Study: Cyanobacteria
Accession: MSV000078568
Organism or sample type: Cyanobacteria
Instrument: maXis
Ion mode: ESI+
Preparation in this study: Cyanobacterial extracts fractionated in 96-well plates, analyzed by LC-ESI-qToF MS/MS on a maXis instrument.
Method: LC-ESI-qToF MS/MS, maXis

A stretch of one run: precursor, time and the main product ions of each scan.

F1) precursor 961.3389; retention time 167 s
moz <- c(112.0778, 140.0724, 141.0794, 150.0919, 151.0932, 158.0943, 187.1247, 215.1197, 223.1076, 241.1152, 243.1132, 244.1125, 253.9257, 295.1636, 296.1627, 298.1548, 308.1294, 326.1499, 389.1751, 407.1924, 408.1890, 420.1913, 421.1916, 509.1838, 510.6576, 537.2776, 797.3971, 804.3930, 885.6557, 943.4525, 944.4568, 945.4661, 946.4796, 947.4816, 957.4514, 958.4378)
I <- c(673, 2006, 710, 1383, 990, 901, 1738, 1307, 1510, 1028, 3933, 1180, 787, 723, 1066, 1180, 1003, 1244, 812, 1599, 850, 5903, 1193, 698, 685, 698, 673, 710, 723, 10000, 3884, 2018, 762, 800, 1663, 927)

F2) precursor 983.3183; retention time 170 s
moz <- c(136.0823, 215.1223, 241.1112, 254.1133, 295.1653, 302.8932, 361.1562, 364.2333, 390.1797, 406.1835, 417.1773, 446.2036, 478.1837, 487.6812, 513.2206, 528.1628, 537.2595, 707.3013, 740.1509, 743.3286, 750.3195, 758.9284, 773.3692, 790.0868, 797.3742, 866.3523, 885.5515, 890.0752, 939.4312, 965.1216, 966.4387, 967.4541, 968.4530, 969.4741, 971.4766, 973.6710)
I <- c(1753, 2800, 2238, 3022, 1904, 1679, 1679, 1866, 1604, 2164, 2874, 2053, 2015, 1753, 2053, 2089, 1940, 3136, 1753, 2202, 1791, 1642, 1679, 1604, 1642, 3098, 1828, 1791, 5187, 1679, 2500, 10000, 3694, 2015, 4255, 1604)

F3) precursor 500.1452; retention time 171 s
moz <- c(129.9022, 150.0908, 163.0606, 205.0526, 229.0914, 257.1355, 263.1270, 266.0966, 276.7354, 282.1070, 301.1052, 308.1277, 317.1250, 318.0744, 335.0994, 339.1391, 376.0578, 403.1576, 418.1406, 447.2041, 459.7417, 465.7040, 475.1731, 484.7148, 486.7627, 490.7482, 493.2130)
I <- c(2887, 10000, 3315, 2834, 3047, 2673, 2834, 4545, 3102, 2995, 3102, 8714, 3208, 3475, 3154, 5079, 3315, 2834, 4064, 2941, 3102, 2887, 5455, 2673, 2941, 3315, 4064)

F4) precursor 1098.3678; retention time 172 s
moz <- c(68.8994, 130.0383, 173.0786, 200.0572, 288.9219, 295.1581, 333.1342, 465.2061, 493.7148, 507.7624, 517.1901, 584.6498, 710.9680, 752.4186, 834.2504, 834.7964, 867.3837, 921.4044, 939.4217, 940.4437, 941.4258, 958.9305, 961.4233, 967.4503, 968.4476, 981.4341, 984.4580, 985.4464, 993.4592, 1006.3960, 1013.4639, 1015.9929, 1029.6237, 1038.6395, 1069.4272, 1080.6813)
I <- c(3949, 3949, 3529, 4119, 3278, 3362, 3446, 4370, 3278, 5296, 3278, 3446, 3866, 4033, 4202, 3782, 3446, 4706, 9413, 9327, 8486, 3529, 4370, 10000, 7479, 3362, 3362, 4957, 3446, 4453, 3529, 3782, 3699, 4202, 3613, 3613)

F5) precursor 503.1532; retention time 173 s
moz <- c(150.0919, 151.0729, 157.0993, 199.0789, 200.0769, 215.0763, 232.0840, 257.0964, 273.1128, 279.1001, 308.1293, 309.1336, 310.1333, 317.0935, 317.1186, 327.1399, 336.0897, 339.1334, 355.6561, 364.1209, 366.1760, 388.6636, 397.1512, 475.1688, 478.1955, 481.2272, 482.7041, 486.1702, 486.7079, 493.2140, 500.2093, 500.5772, 500.7122, 501.2116)
I <- c(1185, 488, 434, 457, 488, 596, 511, 449, 542, 1007, 1131, 1100, 581, 550, 674, 736, 519, 581, 457, 651, 457, 449, 434, 596, 945, 480, 465, 434, 511, 906, 10000, 496, 8638, 2991)

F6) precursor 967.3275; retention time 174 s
moz <- c(150.0905, 187.1255, 215.1200, 216.1192, 243.1115, 244.1216, 254.1119, 308.1223, 309.1267, 310.1852, 323.1750, 326.1459, 333.1535, 361.1508, 363.1664, 372.1561, 376.2235, 417.1732, 418.1805, 419.1786, 420.1923, 421.1909, 500.2044, 500.7083, 503.7186, 551.2862, 552.3068, 562.2884, 583.2529, 660.2947, 783.3492, 797.3851, 798.3845, 945.4632, 946.4623, 965.4341)
I <- c(4528, 2264, 1878, 2753, 6119, 1734, 4773, 2490, 1734, 1428, 1878, 1265, 1367, 3692, 1979, 1387, 1306, 3080, 1591, 2306, 6836, 2163, 1979, 2142, 1407, 1571, 1367, 1857, 1306, 1652, 1407, 5612, 2000, 4713, 1878, 10000)

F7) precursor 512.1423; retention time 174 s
moz <- c(147.0721, 150.0937, 152.1067, 183.0476, 187.0182, 195.1078, 215.0703, 253.0801, 280.1218, 287.0781, 304.1233, 308.1277, 309.1302, 328.1361, 330.1048, 342.1574, 358.1369, 359.0949, 363.1656, 373.1115, 396.6714, 412.1160, 429.1512, 446.6779, 456.1221, 487.6891, 499.1788, 501.1814, 501.7509, 505.7061, 505.7464, 508.1028, 509.1865, 509.2815, 509.7076, 510.2785)
I <- c(3885, 7987, 3670, 4099, 4029, 3955, 4462, 3670, 4317, 3814, 3670, 6115, 5109, 3814, 5394, 4029, 3670, 3885, 4244, 3955, 3670, 3814, 3885, 3955, 4029, 3885, 3740, 4965, 6186, 4244, 3955, 4532, 10000, 3955, 6692, 5971)

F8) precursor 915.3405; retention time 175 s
moz <- c(74.8736, 120.0896, 146.0623, 150.0906, 158.0934, 171.1130, 187.1240, 199.1065, 215.1172, 243.1112, 244.1158, 268.9916, 278.1172, 282.1522, 309.1788, 311.1686, 323.1800, 346.2305, 365.1764, 417.1563, 420.1917, 421.1931, 422.2068, 443.2237, 460.0700, 488.1155, 505.6882, 551.2978, 681.1461, 717.3603, 718.3690, 748.3792, 867.9106, 870.3392, 901.4306, 912.4142)
I <- c(1621, 2069, 1965, 6657, 4275, 1621, 4034, 6898, 8171, 9862, 2276, 1828, 1724, 1621, 4897, 1587, 1897, 1551, 3346, 1656, 10000, 2965, 1587, 1690, 1690, 1793, 2380, 1828, 1587, 2620, 1587, 1551, 1587, 1931, 2207, 2276)

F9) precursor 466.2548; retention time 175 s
moz <- c(120.0795, 150.0916, 151.0959, 170.0981, 171.0997, 171.1162, 183.1169, 185.1307, 199.1062, 199.1506, 213.1627, 227.1466, 228.1425, 229.1592, 263.1785, 298.1560, 299.1642, 318.2043, 320.2457, 337.2535, 338.2535, 342.2002, 355.6971, 356.2005, 365.1802, 369.6883, 412.2844, 413.2848, 414.2897, 420.1967, 430.2957, 431.3033, 448.3065, 458.2377, 458.7359, 463.2287)
I <- c(1256, 10000, 1190, 1405, 1190, 4348, 1207, 1207, 3784, 1785, 1190, 1554, 1537, 1504, 1256, 2314, 1322, 1355, 1587, 2727, 1306, 1901, 3635, 2446, 1289, 2281, 9917, 4778, 1951, 1388, 6680, 1686, 1852, 1355, 1670, 1405)

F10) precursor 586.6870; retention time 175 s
moz <- c(104.0605, 120.0803, 150.0925, 150.1181, 180.0636, 223.1004, 239.1161, 290.0864, 308.1291, 313.1313, 330.1265, 343.1224, 343.1482, 344.1165, 393.1719, 413.1669, 441.6709, 443.2907, 444.6617, 445.1737, 491.2079, 491.7119, 492.2053, 493.7101, 494.2130, 494.4310, 496.2024, 505.2174, 508.1881, 545.1660, 566.3394, 576.7540, 583.6107, 583.7576, 584.2586, 584.7590)
I <- c(976, 1438, 2432, 1027, 1713, 925, 942, 942, 1147, 942, 942, 925, 908, 1387, 1044, 1472, 1113, 1113, 959, 891, 1696, 1284, 1182, 1370, 1353, 1010, 1267, 1318, 1027, 942, 1010, 976, 1010, 10000, 6250, 4402)

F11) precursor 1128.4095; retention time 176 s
moz <- c(140.0727, 140.1090, 150.0912, 151.1010, 168.1033, 215.1154, 223.1026, 241.1525, 243.1152, 326.1500, 334.1992, 380.2187, 389.1791, 390.1821, 408.2123, 409.2189, 420.1891, 421.1963, 422.1987, 503.2227, 504.2264, 507.2469, 551.3558, 574.2831, 575.2842, 591.7341, 868.4372, 869.4429, 967.4492, 1110.5465, 1111.5494, 1112.5570, 1113.5583, 1124.4979, 1124.5538, 1126.5450)
I <- c(1672, 1321, 1705, 903, 3076, 2441, 1187, 1288, 2959, 1555, 903, 1973, 2224, 1254, 4165, 1505, 5000, 4766, 1522, 1555, 2593, 903, 970, 1438, 1104, 1003, 986, 1171, 1655, 10000, 6973, 1805, 1204, 1187, 1037, 3059)

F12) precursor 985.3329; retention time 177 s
moz <- c(120.0800, 150.0923, 161.0216, 168.1040, 186.0726, 187.1228, 188.1302, 215.1156, 241.1790, 243.1120, 295.1615, 378.1753, 389.1345, 419.6637, 420.1930, 421.1883, 479.2368, 501.2173, 507.2334, 508.2108, 582.0642, 586.7108, 660.2921, 743.3254, 756.4021, 792.3864, 817.3082, 891.6837, 940.4213, 941.4484, 967.4452, 968.5085, 970.4536, 971.4898, 972.4824, 983.4443)
I <- c(1774, 5000, 1884, 1848, 1666, 1956, 1702, 3621, 1702, 2426, 1810, 2716, 1810, 1702, 5070, 3188, 1702, 3042, 1702, 1738, 2137, 1920, 4672, 2535, 1702, 1738, 1992, 1702, 2463, 1848, 2173, 3188, 1702, 8763, 2391, 10000)

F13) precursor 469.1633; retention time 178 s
moz <- c(130.0519, 140.0699, 150.0912, 151.0938, 158.0824, 170.0952, 199.1086, 209.1318, 213.1636, 215.1166, 227.1810, 295.2352, 319.2466, 337.2521, 338.2563, 355.6920, 356.2230, 369.6964, 370.6999, 371.2032, 383.7036, 384.7003, 412.2823, 413.2863, 414.2881, 421.1941, 430.2338, 430.2948, 431.2969, 444.2419, 448.3014, 458.2338, 458.7374, 459.2350, 466.3157, 467.3206)
I <- c(2705, 1779, 10000, 1615, 1561, 4138, 4846, 2268, 1398, 2812, 1742, 1398, 2014, 2939, 4392, 3540, 1979, 3848, 1470, 1615, 1688, 1361, 9419, 5117, 1578, 1688, 1379, 6333, 7969, 1615, 1707, 4375, 2903, 1652, 4282, 1416)

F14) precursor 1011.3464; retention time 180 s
moz <- c(54.9766, 134.0993, 213.0007, 215.1153, 226.0567, 227.9978, 229.9998, 308.1326, 329.0790, 387.1000, 469.2231, 514.2104, 517.3168, 521.2343, 522.6572, 545.3428, 545.8309, 559.2402, 570.2888, 580.2126, 583.7559, 584.2505, 662.2979, 736.5330, 831.3333, 859.3561, 873.8123, 876.3846, 894.4119, 967.4650, 993.3719, 993.4676, 995.3696, 995.4783, 1007.4611, 1009.4608)
I <- c(5977, 5651, 5977, 9562, 4674, 7714, 7282, 5326, 4455, 4565, 5106, 5106, 5000, 4565, 4781, 5106, 5000, 4674, 5000, 4674, 4565, 5867, 5651, 5326, 4890, 4781, 4674, 5216, 6196, 6412, 6086, 10000, 6302, 5977, 6086, 7063)

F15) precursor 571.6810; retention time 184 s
moz <- c(121.0812, 133.1035, 140.1072, 150.0914, 168.1020, 216.1341, 224.1272, 225.0856, 243.1104, 263.1336, 295.1070, 300.1911, 308.1235, 329.1339, 354.1291, 380.6599, 381.1665, 409.2333, 433.1653, 434.1762, 453.2079, 489.2157, 492.2115, 496.1874, 524.2307, 534.2620, 551.1250, 555.1308, 555.7877, 556.2838, 559.7347, 564.2867, 565.3271, 566.7682, 567.2648, 569.7949)
I <- c(2642, 2832, 5475, 7832, 4341, 2784, 2596, 3445, 3019, 2500, 2548, 2877, 4058, 2500, 2596, 2642, 5284, 2596, 2925, 2500, 2548, 2548, 5992, 2832, 2738, 3019, 2596, 3067, 4295, 6606, 2877, 2925, 2832, 7740, 4908, 10000)

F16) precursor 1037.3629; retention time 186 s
moz <- c(53.8990, 85.0735, 119.0751, 134.0975, 135.1001, 143.0648, 174.1876, 234.0115, 296.1665, 304.1582, 305.1689, 312.9800, 322.1458, 324.1599, 324.2349, 325.1600, 326.1582, 437.2355, 438.2590, 441.1945, 450.5217, 491.7051, 581.2580, 598.3244, 599.3266, 600.2592, 600.3324, 601.2564, 602.2451, 605.3056, 605.5749, 712.4967, 793.7144, 935.1659, 945.1962, 1017.5092)
I <- c(778, 797, 892, 4592, 911, 911, 1119, 740, 1479, 911, 1025, 816, 892, 8008, 759, 1234, 797, 2220, 778, 911, 911, 911, 759, 10000, 4819, 759, 1746, 1897, 968, 854, 1082, 778, 778, 759, 892, 778)

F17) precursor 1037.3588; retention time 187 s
moz <- c(90.8617, 105.0717, 134.0966, 249.1136, 272.1369, 275.1717, 296.1577, 304.1650, 324.1585, 324.2204, 324.3100, 325.1613, 327.1649, 331.1250, 347.1072, 358.2084, 421.1847, 430.1098, 437.2386, 439.2112, 441.1859, 505.0977, 538.2286, 586.7442, 598.3275, 599.3298, 600.3442, 601.2610, 601.3306, 603.2635, 715.3384, 744.3782, 796.1038, 925.0736, 950.1818, 987.1143)
I <- c(740, 548, 1390, 548, 523, 625, 523, 574, 5879, 536, 523, 1327, 548, 536, 536, 548, 561, 765, 893, 688, 548, 663, 574, 727, 10000, 3496, 1479, 1646, 536, 548, 587, 663, 536, 740, 638, 574)

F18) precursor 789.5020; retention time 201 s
moz <- c(111.1183, 112.0790, 147.1129, 175.1496, 176.1102, 185.1376, 193.1249, 194.0856, 201.1622, 213.1666, 225.1604, 247.1716, 259.2525, 283.1979, 319.2332, 321.2684, 327.2700, 333.9087, 339.2273, 344.1079, 345.2544, 365.2823, 366.1423, 449.2099, 516.2681, 558.4602, 584.7999, 627.5149, 634.2537, 694.7899, 717.2860, 717.5685, 753.5888, 771.5916, 774.7426, 779.6407)
I <- c(2264, 2452, 2264, 3018, 2640, 3536, 2216, 2216, 3962, 2593, 2923, 3348, 2264, 2878, 2500, 2971, 2216, 2311, 2311, 2830, 2735, 2311, 2264, 2688, 2593, 2357, 2452, 4527, 2548, 2264, 2264, 5896, 2640, 10000, 2735, 2640)

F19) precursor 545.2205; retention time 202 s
moz <- c(134.0973, 184.0320, 201.0372, 213.1058, 219.0873, 258.0721, 262.8953, 275.0727, 304.1207, 329.2278, 331.1015, 332.1067, 343.1787, 345.1140, 351.1495, 373.1510, 388.0215, 388.1626, 389.1375, 390.1999, 395.2195, 415.1628, 416.1620, 416.7227, 423.8655, 425.2390, 433.1577, 434.9528, 437.7834, 441.3878, 498.4946, 515.4867, 528.4928, 543.1689, 543.2610, 543.3171)
I <- c(1205, 1205, 2334, 1205, 1129, 1077, 1026, 2872, 1129, 1103, 10000, 1795, 1129, 1462, 1257, 1847, 1257, 1051, 1360, 1334, 1001, 5206, 2540, 1360, 1103, 1026, 1410, 1051, 1667, 1129, 1129, 1051, 1026, 1129, 1769, 1205)

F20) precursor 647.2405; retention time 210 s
moz <- c(197.0517, 200.0517, 201.1593, 223.0810, 225.0856, 270.1060, 276.1566, 282.0871, 286.0814, 301.1745, 321.1398, 324.1420, 325.1351, 373.1659, 377.6844, 392.1001, 395.4088, 410.9984, 414.2845, 459.8744, 462.2884, 490.8147, 509.1582, 511.3201, 520.9986, 554.2827, 563.0162, 565.1570, 586.3210, 594.1086, 603.3056, 617.3150, 632.3945, 644.3328, 645.4144, 647.2379)
I <- c(4112, 4112, 4222, 4778, 4000, 10000, 4666, 6444, 4666, 4000, 4000, 5666, 4666, 5112, 5112, 5334, 4556, 4556, 5000, 5334, 5112, 4778, 4444, 4778, 4778, 4888, 4334, 4444, 4112, 4334, 4666, 6444, 4666, 4444, 8225, 4444)

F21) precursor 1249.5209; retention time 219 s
moz <- c(151.1455, 213.7930, 217.1900, 234.2195, 252.2245, 262.2162, 318.1246, 339.2689, 346.1268, 372.1033, 395.1333, 405.1874, 432.1417, 563.2581, 563.3132, 579.3281, 580.3416, 581.3226, 590.3156, 591.3099, 595.3616, 597.3464, 598.3467, 607.3306, 625.2830, 625.3442, 625.5499, 626.3486, 627.3486, 631.3307, 646.8440, 647.3286, 648.3264, 713.2631, 832.3846, 1043.6802)
I <- c(428, 384, 349, 358, 428, 716, 376, 367, 384, 393, 463, 489, 367, 454, 611, 568, 393, 629, 603, 358, 376, 690, 576, 1109, 751, 10000, 358, 3196, 1843, 367, 358, 2358, 471, 384, 437, 428)

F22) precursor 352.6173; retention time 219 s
moz <- c(117.0702, 149.1365, 161.0964, 179.0389, 192.0300, 195.0028, 203.1071, 233.1131, 234.0102, 236.1152, 238.1282, 244.1067, 249.1281, 254.0706, 272.1257, 282.0452, 293.0851, 304.0408, 305.1416, 319.1325, 326.9870, 327.6571, 328.1498, 330.1320, 332.1487, 332.2903, 332.6515, 341.1544, 341.6546, 341.7595, 342.1519, 343.1539, 344.9845, 346.8484, 350.1609, 350.6585)
I <- c(706, 605, 706, 718, 655, 617, 706, 731, 668, 831, 743, 630, 642, 856, 706, 1322, 642, 818, 1675, 781, 718, 630, 693, 718, 7935, 706, 1650, 10000, 3313, 693, 1298, 630, 642, 668, 7266, 4080)

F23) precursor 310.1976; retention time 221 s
moz <- c(101.0013, 126.0274, 131.0283, 132.9921, 136.9766, 214.9956, 216.9431, 232.9574, 240.1952, 246.0902, 249.0488, 263.9742, 265.0972, 266.0960, 268.1382, 269.1591, 270.0215, 283.0577, 291.1219, 291.2000, 292.2310, 300.1434, 300.6814, 308.1565)
I <- c(6342, 5852, 5245, 5245, 5485, 5608, 4878, 10000, 4633, 5000, 6582, 6219, 4388, 5245, 5245, 7439, 5852, 5367, 5730, 4755, 3536, 7802, 6949, 7194)

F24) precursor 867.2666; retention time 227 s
moz <- c(220.9291, 311.2297, 319.8430, 437.1817, 448.7154, 452.3306, 452.8724, 453.1679, 453.2451, 454.1689, 455.1647, 456.1694, 472.7764, 512.9307, 523.2296, 549.6996, 557.2315, 573.2920, 639.1412, 661.3796, 695.0280, 705.2208, 718.2475, 734.2212, 747.8818, 760.7460, 765.6989, 771.3584, 783.9540, 792.4396, 793.4985, 827.2733, 827.9144, 832.6445, 840.4541, 863.6272)
I <- c(728, 931, 553, 961, 539, 670, 539, 10000, 553, 2620, 2329, 684, 582, 742, 582, 714, 640, 655, 611, 539, 626, 553, 611, 597, 655, 728, 699, 771, 714, 640, 568, 640, 626, 553, 553, 597)

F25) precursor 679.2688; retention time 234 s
moz <- c(128.9566, 242.9779, 275.1421, 288.9183, 292.8925, 327.1108, 361.1931, 382.1745, 423.1223, 432.9237, 435.8806, 437.1921, 479.3268, 489.7861, 496.8129, 510.0364, 511.2099, 521.1780, 523.0649, 525.7487, 527.2645, 547.2756, 562.0885, 577.5009, 588.1408, 616.8324, 621.3521, 622.3747, 627.3336, 635.3179, 651.3481, 661.4452, 675.3579, 676.3615, 677.3575, 677.5648)
I <- c(3636, 3636, 4364, 3454, 3364, 3818, 3545, 3545, 3636, 4000, 3364, 10000, 3727, 4364, 3727, 4089, 3636, 3727, 4000, 3911, 3454, 4182, 4000, 3545, 4454, 4271, 3727, 4911, 3545, 3727, 4729, 5271, 5000, 3727, 6000, 4182)

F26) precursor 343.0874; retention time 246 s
moz <- c(91.0512, 107.9649, 137.0294, 176.0460, 177.0189, 201.0484, 211.0819, 224.1959, 240.9867, 245.1124, 263.9369, 264.1276, 268.1984, 270.2291, 278.1463, 285.1117, 293.8902, 294.9418, 300.1738, 314.9957, 315.2430, 317.1749, 319.0949, 319.1817, 320.1515, 320.6608, 325.1768, 326.1678, 341.1946)
I <- c(4547, 5455, 7277, 5068, 4547, 4806, 4937, 4806, 6235, 5455, 4937, 7796, 8183, 5325, 5325, 5455, 7403, 5199, 5325, 5199, 7665, 10000, 5717, 4029, 6497, 7146, 5068, 5974, 5717)

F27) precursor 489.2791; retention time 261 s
moz <- c(146.0952, 158.9643, 223.1240, 224.9049, 229.0718, 237.1066, 260.9255, 275.9893, 288.9268, 292.2135, 307.2526, 311.0906, 312.0283, 315.0866, 321.3835, 346.3864, 350.8930, 356.9572, 372.3756, 379.2881, 382.1378, 386.1703, 387.1479, 398.8636, 404.0984, 413.0431, 413.8725, 418.1013, 418.8910, 427.1166, 441.2084, 446.7132, 459.4913, 462.6701, 487.2873, 487.5325)
I <- c(7378, 8198, 9014, 5737, 7378, 8198, 6064, 8198, 5737, 7866, 5737, 7705, 6719, 5903, 8525, 7539, 6064, 9180, 8032, 6558, 6558, 7378, 5903, 6558, 8359, 9014, 6064, 7539, 6885, 8032, 6392, 6392, 7212, 7051, 10000, 7212)

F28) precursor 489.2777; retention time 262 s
moz <- c(107.9687, 158.0648, 182.1081, 191.1429, 196.1239, 237.1096, 239.0991, 241.1310, 266.8696, 266.9736, 281.0599, 282.1551, 282.8976, 288.9271, 300.2715, 338.0820, 340.1082, 345.1541, 368.9009, 375.1952, 392.2428, 394.2196, 395.0971, 429.1213, 440.1681, 442.2082, 449.1715, 450.2272, 459.1883, 461.3013, 467.2177, 470.7857, 474.1593, 483.1574, 487.2892, 487.3517)
I <- c(2621, 2231, 2231, 2184, 2524, 2474, 1844, 2038, 2231, 1796, 2038, 1990, 1796, 2524, 2087, 2038, 1893, 2135, 2911, 2330, 2427, 1893, 1941, 1844, 2427, 2330, 2038, 1844, 2135, 1941, 2087, 2378, 1844, 2281, 10000, 3105)

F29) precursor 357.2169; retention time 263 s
moz <- c(101.0035, 127.0528, 141.0527, 178.7938, 189.1236, 193.0928, 196.1239, 209.0797, 225.2869, 231.1302, 252.1298, 254.2523, 263.9004, 279.1850, 284.8756, 288.0581, 288.9215, 294.0939, 307.0606, 314.0349, 315.2999, 322.0865, 328.2543, 331.1927, 332.1919, 341.2789, 344.8400, 345.0543, 348.8421, 354.3041, 355.1323, 355.1858, 355.2366, 355.2789, 355.3835)
I <- c(3613, 3277, 3445, 3193, 3529, 4454, 4874, 3445, 4622, 3866, 3361, 6891, 4454, 3866, 3529, 4286, 5294, 4958, 4454, 3950, 10000, 3277, 3866, 3782, 3025, 3613, 3950, 4202, 3109, 3109, 3697, 2521, 4034, 9160, 3277)

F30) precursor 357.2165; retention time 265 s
moz <- c(131.0832, 140.1443, 148.9905, 156.9536, 172.1127, 218.9086, 220.0641, 236.0506, 236.1484, 254.2451, 256.1647, 277.1738, 278.2116, 281.8610, 282.9109, 288.9232, 293.8925, 297.2793, 302.2262, 315.1943, 315.2701, 315.3019, 316.3034, 333.9312, 342.0448, 342.2950, 355.1834, 355.2304, 355.2840)
I <- c(3591, 4018, 3846, 5897, 3248, 3591, 3418, 3503, 3418, 5812, 2906, 3418, 3761, 3418, 4787, 7181, 4103, 3333, 3503, 2906, 3761, 10000, 2736, 2991, 3761, 3676, 6837, 4188, 8801)

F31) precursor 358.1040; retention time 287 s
moz <- c(171.1904, 201.0538, 236.0635, 278.1560, 288.9139, 314.1851, 315.1827, 316.1903, 317.6603, 338.1305, 356.2065)
I <- c(10000, 8568, 7551, 9795, 8568, 7551, 7752, 7957, 8162, 9795, 7141)

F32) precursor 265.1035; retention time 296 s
moz <- c(94.8650, 112.9862, 131.0047, 135.0246, 147.0331, 156.0334, 161.0289, 170.9930, 175.0076, 179.9646, 182.9936, 184.0232, 196.1807, 198.9599, 205.0327, 206.0820, 209.0318, 224.0861, 231.0648, 233.0381, 244.1107, 245.1408, 256.1303, 263.1217, 263.1685)
I <- c(3591, 3334, 5214, 3675, 4870, 3675, 3334, 3247, 3162, 3162, 3932, 3503, 4958, 4701, 3760, 3675, 2992, 3076, 4016, 3760, 4273, 3591, 5896, 10000, 2992)

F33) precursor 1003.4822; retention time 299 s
moz <- c(219.2087, 347.0587, 378.2792, 441.1688, 456.9125, 492.3665, 510.2935, 511.8724, 513.3027, 513.7092, 514.0069, 514.3036, 514.3688, 515.3098, 515.3538, 553.2092, 555.1578, 603.2993, 668.4818, 685.4208, 692.2045, 754.3891, 755.8435, 792.6597, 889.0226, 904.7303, 907.0660, 916.4086, 947.4535, 959.4097)
I <- c(695, 521, 695, 753, 767, 579, 811, 536, 10000, 405, 521, 2388, 883, 1187, 695, 593, 550, 608, 536, 550, 622, 521, 564, 536, 593, 564, 507, 550, 593, 622)

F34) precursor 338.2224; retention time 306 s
moz <- c(130.0766, 145.0491, 161.0970, 168.9436, 187.1050, 194.8813, 215.1430, 234.9800, 251.0989, 256.1213, 262.1172, 271.0642, 297.2122, 305.1717, 308.2557, 312.9407, 323.0422, 323.1996, 327.7334, 331.0630, 332.1065, 333.2243, 336.1598, 336.2531)
I <- c(5139, 5694, 7776, 5694, 6527, 4861, 5139, 6109, 6388, 5279, 5555, 6249, 7642, 5418, 4861, 5694, 6249, 10000, 5279, 5279, 8891, 5279, 6806, 5555)

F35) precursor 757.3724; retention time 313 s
moz <- c(135.0129, 139.0776, 216.9151, 226.9520, 243.1570, 284.8600, 338.2627, 357.1453, 379.0680, 407.1938, 424.8922, 486.8691, 505.0609, 513.3044, 527.7722, 531.3713, 534.6007, 538.6246, 544.7050, 558.4203, 595.3391, 615.3122, 619.6584, 636.8495, 641.9564, 662.3371, 668.4655, 690.4667, 734.3511, 739.3310, 754.4100, 754.4483)
I <- c(5678, 5272, 5272, 4866, 6623, 4866, 10000, 3381, 4054, 5812, 5678, 5406, 5272, 5138, 5406, 7569, 4866, 6355, 5544, 5272, 4732, 5406, 6217, 5138, 6355, 4732, 4866, 5949, 5678, 6355, 4732, 5000)

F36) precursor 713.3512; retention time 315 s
moz <- c(133.9815, 175.0839, 185.0828, 226.9444, 243.1137, 287.1417, 306.8599, 338.2613, 340.8111, 373.9916, 392.0989, 396.2746, 399.2231, 407.1882, 417.1353, 419.9930, 425.8774, 430.2907, 435.1832, 504.7035, 514.2292, 532.8036, 544.2410, 574.8081, 596.7676, 597.1468, 597.7402, 619.8370, 620.1392, 625.3580, 627.2651, 642.8645, 669.9483, 671.0973, 671.5252, 710.4943)
I <- c(6129, 6938, 5648, 4194, 8874, 5970, 6293, 6129, 7419, 7097, 7583, 5806, 10000, 5648, 5648, 5648, 7261, 7419, 8874, 9196, 7583, 6129, 5806, 7583, 5648, 5970, 5970, 7742, 5648, 5648, 6129, 8228, 6774, 6293, 7097, 5648)

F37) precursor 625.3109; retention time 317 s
moz <- c(158.9611, 177.0374, 185.0257, 232.8342, 259.1071, 301.1698, 303.1309, 317.2104, 323.2743, 357.1512, 423.1506, 424.9002, 430.2820, 435.7350, 473.9617, 484.1526, 488.8530, 489.1173, 502.1358, 516.0215, 555.0850, 576.1726, 579.2191, 581.9615, 590.7596, 622.4469, 622.8469)
I <- c(10000, 5251, 5499, 4501, 4749, 6748, 6497, 5873, 4626, 6497, 4749, 4375, 6626, 6748, 4501, 6124, 4749, 3625, 5000, 5499, 4501, 5499, 5750, 4375, 5750, 7752, 4375)

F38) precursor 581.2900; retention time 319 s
moz <- c(186.0883, 191.1052, 263.1295, 267.7425, 296.1597, 299.1635, 316.0280, 322.3878, 324.2160, 348.1637, 354.2740, 357.1464, 359.2440, 371.2527, 387.9293, 388.8194, 409.7070, 420.9434, 443.1346, 447.9066, 465.0416, 509.2819, 513.2996, 523.2153, 542.2643, 542.8118, 578.4166, 579.2753, 579.3372)
I <- c(7255, 8544, 6936, 8224, 6129, 6291, 6291, 6773, 6129, 5642, 4031, 8224, 6611, 6449, 5967, 7093, 10000, 9351, 6129, 6611, 6611, 7093, 4353, 5967, 5967, 5804, 6291, 5804, 5485)

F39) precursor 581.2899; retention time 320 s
moz <- c(112.0533, 127.0400, 144.0372, 185.0423, 191.0009, 199.1067, 249.9967, 255.1384, 259.1363, 259.2100, 263.1072, 264.1346, 294.1569, 338.2887, 353.2686, 358.3060, 363.1205, 378.1863, 390.8629, 406.9131, 414.8102, 418.8726, 469.2358, 471.1510, 475.2673, 483.2213, 485.2179, 491.2897, 512.0479, 513.3024, 527.4985, 539.6693, 541.2189, 578.7365, 579.2803, 579.3637)
I <- c(6267, 5372, 5970, 7459, 7459, 6564, 5970, 6414, 6267, 6564, 5670, 7315, 6865, 5372, 6414, 8655, 7610, 6865, 5372, 6267, 5670, 5372, 6564, 6267, 5670, 6414, 8655, 5970, 5523, 5970, 6120, 5970, 6267, 5820, 10000, 5970)

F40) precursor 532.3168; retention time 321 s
moz <- c(121.0699, 133.0894, 166.0928, 171.0581, 177.1251, 192.9750, 194.0600, 207.0315, 210.1178, 211.1459, 212.1358, 221.1470, 233.1878, 264.9016, 266.1661, 277.2150, 305.1788, 309.9911, 316.1699, 321.2388, 369.1399, 383.4671, 389.2163, 403.2345, 419.1659, 425.1963, 430.9185, 433.3424, 457.1847, 471.3385, 511.2513, 513.6566, 515.3560, 516.3716, 517.3667, 518.2487)
I <- c(5908, 4089, 4545, 5000, 4886, 4203, 4431, 4886, 6022, 4317, 5000, 4089, 8520, 3978, 6135, 4886, 4089, 4317, 3978, 4431, 4658, 5342, 4545, 8975, 6477, 4658, 3978, 5455, 4317, 5000, 5342, 5569, 10000, 4089, 5342, 4886)
